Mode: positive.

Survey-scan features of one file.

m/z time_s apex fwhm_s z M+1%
186.951 5 2.9e1 5 - -
143.958 7 2.2e1 7 - -
117.932 12 2.8e1 7 - -
128.950 12 4.8e1 12 - -
158.959 13 7.6e1 17 - -
128.947 14 3.8e1 8 - -
130.963 16 5.4e1 5 - -
117.936 18 2.2e1 5 - -
143.961 19 1.8e1 13 - -
186.955 22 2.7e1 4 - -
145.930 28 3.4e1 10 - -
128.951 31 5.0e1 15 - -
158.960 32 6.9e1 12 - -
143.955 32 1.9e1 11 - -
130.965 39 3.2e1 6 - -
146.159 41 3.2e1 5 - -
611.876 42 7.3e1 3 - -
868.841 42 4.1e1 4 - -
702.769 42 3.9e1 3 - -
297.941 42 3.6e1 4 - -
149.951 42 3.0e1 4 - -
127.024 42 2.3e1 3 - -
356.919 42 2.3e1 3 - -
798.806 42 1.9e1 3 - -
386.917 43 8.8e1 4 - -
296.938 43 8.5e1 3 - -
110.262 43 8.0e1 4 - -
496.900 43 7.0e1 4 - -
555.851 43 6.8e1 3 - -
255.939 43 6.6e1 2 - -
755.841 43 6.0e1 3 - -
215.912 43 5.8e1 4 - -
243.014 43 5.6e1 3 - -
754.846 43 5.6e1 4 - -
451.893 43 5.4e1 3 - -
869.816 43 5.3e1 3 - -
110.308 43 4.2e1 3 - -
123.040 43 3.6e1 5 - -
530.849 43 3.0e1 3 - -
759.809 43 2.8e1 3 - -
156.014 43 2.4e1 5 - -
112.968 43 7.9e1 4 - -
441.873 43 6.8e1 3 - -
452.896 43 6.8e1 3 - -
498.899 43 6.4e1 3 - -
614.869 43 6.2e1 4 - -
263.931 43 5.9e1 3 - -
584.884 43 5.9e1 3 - -
222.902 43 4.9e1 4 - -
116.984 43 4.9e1 5 - -
674.806 43 4.7e1 3 - -
265.926 43 3.4e1 3 - -
443.876 43 3.3e1 3 - -
482.845 43 3.0e1 3 - -
227.986 43 2.8e1 4 - -
696.862 43 1.9e1 3 - -
900.805 43 1.9e1 3 - -
129.032 44 7.3e1 4 - -
870.821 44 5.2e1 4 - -
557.844 44 5.0e1 3 - -
115.989 44 4.7e1 4 - -
105.004 44 3.9e1 5 - -
256.938 44 3.8e1 4 - -
752.842 44 2.8e1 3 - -
117.947 44 2.3e1 4 - -
570.843 44 1.8e1 3 - -
100.024 44 6.6e1 5 - -
300.905 44 4.8e1 3 - -
610.709 46 8.7e1 3 - -
516.732 48 6.7e1 2 - -
166.913 50 8.3e1 2 - -
486.700 50 4.5e1 3 - -
120.064 51 8.8e1 5 - -
176.888 51 4.0e1 5 - -
134.047 51 7.0e1 5 - -
131.051 51 6.0e1 3 - -
298.992 51 4.9e1 3 - -
388.901 52 4.9e1 3 - -
177.059 52 4.1e1 7 - -
109.028 52 2.2e1 3 - -
149.062 52 7.3e1 4 - -
127.038 52 5.0e1 2 - -
117.072 55 7.4e1 2 - -
441.092 55 8.7e1 4 - -
432.169 55 6.5e1 3 - -
1579.967 55 3.7e1 3 - -
696.713 55 3.6e1 2 - -
225.011 55 2.8e1 3 - -
514.117 56 7.3e1 4 - -
187.106 56 4.8e1 3 - -
1049.303 56 4.5e1 2 - -
115.038 56 4.4e1 2 - -
106.047 56 2.3e1 5 - -
613.141 56 8.7e1 4 - -
133.058 56 8.3e1 7 - -
475.168 56 8.2e1 4 - -
673.168 56 7.6e1 3 - -
337.084 56 5.8e1 3 - -
381.628 56 4.7e1 2 - -
541.124 56 3.9e1 2 - -
